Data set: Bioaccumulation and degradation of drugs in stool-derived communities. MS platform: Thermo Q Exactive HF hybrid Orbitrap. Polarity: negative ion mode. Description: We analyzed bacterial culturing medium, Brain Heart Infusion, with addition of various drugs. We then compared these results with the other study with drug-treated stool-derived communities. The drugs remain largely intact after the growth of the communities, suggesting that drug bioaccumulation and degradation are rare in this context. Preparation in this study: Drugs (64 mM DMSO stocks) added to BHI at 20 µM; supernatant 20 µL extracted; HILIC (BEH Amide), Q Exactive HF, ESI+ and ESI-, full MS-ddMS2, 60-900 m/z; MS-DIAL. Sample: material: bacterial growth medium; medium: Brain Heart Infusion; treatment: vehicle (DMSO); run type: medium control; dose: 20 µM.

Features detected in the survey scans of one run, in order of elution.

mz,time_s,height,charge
98.024,155,1.7e5,-
115.039,155,1.4e5,-
342.130,155,1.3e5,-
385.210,155,1.3e6,-
188.056,155,1.1e6,-
249.091,155,1.0e6,-
144.029,155,8.6e5,-
216.051,155,7.5e5,-
132.029,155,7.3e5,-
217.030,155,7.2e5,-
332.183,155,7.2e5,-
329.109,155,5.3e5,-
371.266,155,4.2e5,-
327.131,155,3.8e5,-
218.067,155,3.8e5,-
242.078,155,3.7e5,-
284.044,155,3.3e5,-
117.928,155,3.1e5,-
352.151,155,3.1e5,-
200.056,155,3.0e5,-
207.051,155,2.4e5,-
126.019,155,2.4e5,-
217.082,155,2.4e5,-
217.178,155,2.3e5,-
167.020,155,2.3e5,-
349.125,155,2.0e5,-
177.040,155,1.5e6,-
682.379,155,1.4e6,1
328.115,155,1.4e6,-
293.115,155,1.2e6,-
115.003,155,1.1e6,-
354.131,155,8.8e5,-
114.055,155,4.5e5,-
470.190,155,4.2e5,-
204.051,155,4.1e5,-
113.925,155,3.3e5,-
264.110,155,3.3e5,-
95.013,155,3.0e5,-
152.986,155,2.1e5,-
222.077,155,2.0e5,-
99.008,155,1.4e5,-
666.347,156,1.3e6,1
440.251,156,1.1e6,1
129.019,156,1.1e6,-
344.183,156,1.1e6,-
301.152,156,1.1e6,-
186.040,156,1.1e6,-
85.028,156,1.1e6,-
583.310,156,8.9e5,1
191.763,156,6.1e5,-
190.279,156,6.0e5,-
275.089,156,5.0e5,-
280.989,156,4.4e5,-
439.220,156,4.1e5,-
213.001,156,3.1e5,-
246.062,156,2.3e5,-
100.935,156,1.8e5,-
371.194,156,1.6e5,-
192.067,156,1.5e5,-
205.065,156,7.8e5,-
353.157,156,6.7e5,-
704.310,156,4.5e5,1
774.332,156,4.5e5,-
132.066,156,3.5e5,-
335.146,156,3.3e5,-
327.118,156,3.2e5,-
405.029,156,3.0e5,-
343.199,156,2.9e5,-
415.220,156,2.0e5,-
472.241,156,1.8e5,-
413.205,156,1.7e5,-
447.192,157,1.0e6,1
640.332,157,9.6e5,1
292.130,157,5.5e5,-
435.200,157,5.4e5,-
241.081,157,3.4e5,-
188.093,157,1.1e6,-
302.172,157,9.3e5,-
576.235,157,7.0e5,-
159.040,157,4.5e5,-
286.104,157,3.5e5,-
311.050,157,2.9e5,-
129.102,157,2.8e5,-
333.973,157,2.6e5,-
399.273,157,2.5e5,-
473.153,157,2.3e5,-
233.078,157,2.2e5,-
60.766,157,1.9e5,-
147.040,157,1.8e5,-
60.765,157,1.5e5,-
431.142,158,7.4e5,-
475.205,158,5.9e5,-
351.105,158,5.4e5,-
329.060,158,5.3e5,-
261.073,158,5.1e5,-
407.167,158,3.6e5,-
250.094,158,3.2e5,-
314.993,158,2.9e5,-
245.078,158,2.5e5,-
283.055,158,2.4e5,-
64.783,158,2.3e5,-
153.066,158,2.3e5,-
401.204,158,1.9e5,-
385.257,158,1.7e5,-
359.055,158,1.6e5,-
171.077,158,1.5e5,-
289.937,158,1.4e5,-
433.194,158,3.1e5,-
310.097,158,2.7e5,-
406.183,158,2.6e5,-
64.782,158,2.3e5,-
275.071,158,7.5e5,-
854.427,158,5.2e5,1
435.246,158,5.0e5,-
319.171,158,4.1e5,-
576.272,158,3.2e5,-
474.222,158,1.7e5,-
274.130,158,1.7e5,-
402.150,158,1.7e5,-
164.071,159,1.4e6,-
355.199,159,6.6e5,-
331.113,159,5.8e5,-
242.126,159,3.7e5,-
353.049,159,3.3e5,-
88.039,159,3.1e5,-
277.122,159,2.8e5,-
187.072,159,2.6e5,-
505.197,159,2.2e5,-
439.193,159,2.2e5,-
372.140,159,1.8e5,-
85.028,159,7.6e5,-
395.131,159,6.9e5,-
468.220,159,2.4e5,-
235.076,160,1.4e6,-
438.209,160,1.3e6,-
281.114,160,1.0e6,-
315.093,160,9.5e5,-
436.158,160,9.4e5,-
354.141,160,9.2e5,-
130.061,160,8.0e5,-
349.162,160,3.7e5,-
171.040,160,3.5e5,-
202.072,160,3.1e5,-
415.139,160,2.6e5,-
219.051,160,2.6e5,-
278.981,160,1.4e6,-
412.220,160,1.4e6,1
227.103,160,1.2e6,-
156.066,160,1.2e6,-
278.125,160,1.2e6,-
316.115,160,1.2e6,-
424.194,160,1.1e6,1
348.123,160,1.1e6,-
229.046,160,1.0e6,-
387.061,160,9.4e5,-
383.167,160,7.5e5,-
262.086,160,6.8e5,-
209.066,160,6.8e5,-
329.183,160,6.6e5,-
332.183,160,6.1e5,-
265.094,160,6.1e5,-
454.205,160,5.6e5,-
130.050,160,5.6e5,-
424.032,160,5.3e5,-
314.100,160,4.7e5,-
443.215,160,4.6e5,-
131.034,160,4.5e5,-
431.215,160,4.3e5,-
89.779,160,3.6e5,-
272.089,160,3.6e5,-
245.121,160,3.2e5,-
218.103,160,3.2e5,-
276.073,160,2.6e5,-
470.226,160,2.4e5,-
473.225,160,2.4e5,-
245.182,160,2.4e5,-
198.970,160,2.4e5,-
510.231,160,2.3e5,-
246.135,160,1.7e5,-
525.232,160,1.3e6,-
626.299,160,1.2e6,1
279.099,160,1.2e6,-
410.130,160,9.8e5,-
330.077,160,8.9e5,-
522.231,160,8.4e5,-
196.072,160,7.9e5,-
458.188,160,7.5e5,-
155.046,160,7.4e5,-
470.152,160,7.2e5,-
191.003,160,6.9e5,-
187.941,160,6.7e5,-
232.932,160,5.2e5,-
338.136,160,4.9e5,-
131.045,160,4.7e5,-
243.018,160,4.6e5,-
484.215,160,4.5e5,-
275.089,160,4.4e5,-
347.165,160,4.3e5,-
298.070,160,4.3e5,-
284.045,160,4.1e5,-
529.263,160,3.1e5,-
225.007,160,2.6e5,-
486.257,160,2.5e5,-
457.230,160,2.4e5,-
376.136,160,2.3e5,-
354.105,160,2.2e5,-
110.986,160,2.2e5,-
261.088,160,2.1e5,-
445.231,160,2.0e5,-
233.930,160,2.0e5,-
765.344,160,1.9e5,-
456.247,160,1.9e5,-
217.016,160,1.6e5,-
262.094,160,1.5e5,-
154.717,160,1.4e5,-
504.148,161,1.4e6,1
345.104,161,1.3e6,-
191.055,161,9.0e5,-
560.240,161,8.5e5,-
68.995,161,7.6e5,-
284.137,161,7.3e5,-
205.035,161,6.5e5,-
422.142,161,6.3e5,-
446.142,161,4.4e5,-
498.231,161,4.3e5,-
371.266,161,3.8e5,-
234.062,161,3.7e5,-
573.268,161,3.3e5,-
183.974,161,3.3e5,-
272.078,161,3.3e5,-
357.142,161,2.0e5,-
313.115,161,1.9e5,-
306.113,161,1.9e5,-
263.071,161,1.2e6,-
544.262,161,6.3e5,1
358.125,161,5.5e5,-
744.341,161,3.8e5,-
463.205,161,2.0e5,-
61.032,161,1.5e5,-
526.216,162,1.3e6,-
315.168,162,1.2e6,1
289.141,162,4.0e5,-
495.258,162,3.6e5,-
202.997,162,3.5e5,-
292.140,162,3.4e5,-
389.205,162,2.8e5,-
574.273,162,2.8e5,-
216.051,162,2.3e5,-
378.134,162,1.7e5,-
402.150,162,1.7e5,-
484.241,162,1.2e6,1
435.188,162,1.1e6,1
226.039,162,1.0e6,-
267.099,162,7.4e5,1
68.995,162,6.5e5,-
458.226,162,3.8e5,-
375.189,162,3.7e5,-
317.136,162,3.6e5,-
206.067,162,3.2e5,-
396.054,162,2.5e5,-
258.979,162,2.2e5,-
170.990,163,1.3e6,-
171.077,163,9.4e5,-
72.008,163,8.8e5,-
298.114,163,8.3e5,-
628.311,163,7.6e5,1
753.380,163,7.3e5,-
259.091,163,6.3e5,-
186.038,163,4.9e5,-
119.047,163,4.3e5,-
663.301,163,3.8e5,-
61.279,163,2.5e5,-
61.278,163,2.5e5,-
276.102,163,2.4e5,-
313.152,163,2.4e5,-
201.099,163,2.3e5,-
204.051,163,2.3e5,-
206.049,163,2.1e5,-
246.111,163,2.1e5,-
117.691,163,1.9e5,-
134.894,163,1.5e5,-
94.980,163,1.4e6,-
256.130,163,1.2e6,-
309.109,163,1.1e6,-
182.057,163,8.4e5,-
476.152,163,5.8e5,1
266.078,163,4.0e5,-
294.110,163,2.9e5,-
244.046,163,2.3e5,-
372.105,163,2.3e5,-
185.006,163,2.2e5,-
260.114,163,2.1e5,-
604.284,163,1.8e5,-
415.147,163,1.8e5,-
402.200,163,1.6e5,-
513.268,163,1.3e5,-
369.043,163,1.2e6,-
295.094,163,9.8e5,-
379.173,163,5.5e5,1
331.162,163,5.4e5,-
459.210,163,2.5e5,-
357.178,163,2.1e5,-
470.190,163,2.1e5,-
542.163,163,1.7e5,-
408.141,163,1.6e5,-
238.003,163,1.5e5,-
811.422,164,9.2e5,1
163.024,164,7.7e5,-
288.120,164,6.2e5,-
385.137,164,5.5e5,-
607.214,164,4.3e5,-
417.199,164,4.1e5,-
407.168,164,4.0e5,-
866.392,164,3.7e5,1
569.294,164,3.7e5,1
263.107,164,3.5e5,-
366.131,164,3.1e5,-
660.312,164,2.9e5,-
383.167,164,2.6e5,-
380.146,164,2.3e5,-
321.049,164,2.2e5,-
420.199,164,1.7e5,-
557.223,164,1.7e5,-
426.065,164,1.4e5,-
489.203,164,1.1e6,1
422.178,164,6.3e5,-
336.121,164,3.1e5,-
514.252,164,2.8e5,-
330.094,164,2.7e5,-
319.171,164,2.5e5,-
448.241,164,1.8e5,-
494.200,164,1.7e5,-
530.247,164,1.6e5,-
173.056,164,1.3e5,-
543.279,165,1.1e6,1
371.121,165,4.6e5,-
160.061,165,3.4e5,-
478.191,165,3.3e5,-
188.056,165,3.2e5,-
456.210,165,3.1e5,-
352.064,165,2.9e5,-
410.106,165,2.5e5,-
360.051,165,1.9e5,-
404.168,165,1.7e5,-
386.059,165,1.5e5,-
372.189,165,1.4e5,-
91.049,165,1.4e5,-
413.070,165,1.3e6,-
308.126,165,7.0e5,-
317.098,165,5.5e5,-
357.251,165,4.7e5,1
374.119,165,3.8e5,-
241.131,165,3.7e5,-
541.263,165,3.1e5,-
476.215,165,2.7e5,-
296.102,165,2.4e5,-
261.100,165,2.4e5,-
267.072,165,2.2e5,-
314.136,165,1.9e5,-
422.070,165,1.9e5,-
351.141,165,1.9e5,-
213.088,165,1.8e5,-
295.006,165,1.6e5,-
377.086,165,1.4e5,-
210.088,166,1.4e6,-
209.066,166,1.0e6,-
685.319,166,9.7e5,2
341.109,166,6.1e5,-
560.258,166,4.9e5,-
324.120,166,2.7e5,-
420.235,166,2.5e5,-
216.099,166,2.5e5,-
657.322,166,2.2e5,-
197.012,166,2.1e5,-
355.235,166,1.9e5,-
305.018,166,1.6e5,-
343.126,166,1.4e5,-
414.273,166,1.2e5,-
746.356,166,6.8e5,1
444.210,166,4.2e5,-
506.274,166,4.0e5,-
716.348,166,2.1e5,-
343.235,166,1.8e5,-
645.311,166,1.6e5,-
555.351,166,1.4e5,-
476.236,166,1.2e5,-
210.991,167,1.2e6,-
284.137,167,1.0e6,-
270.121,167,5.5e5,-
166.034,167,4.3e5,-
251.078,167,3.6e5,-
307.115,167,2.2e5,-
275.125,167,1.9e5,-
473.153,167,1.8e5,-
583.201,167,1.8e5,-
325.017,167,1.7e5,-
366.215,167,1.5e5,-
112.963,167,1.3e5,-
224.023,167,6.2e5,-
500.237,167,3.0e5,1
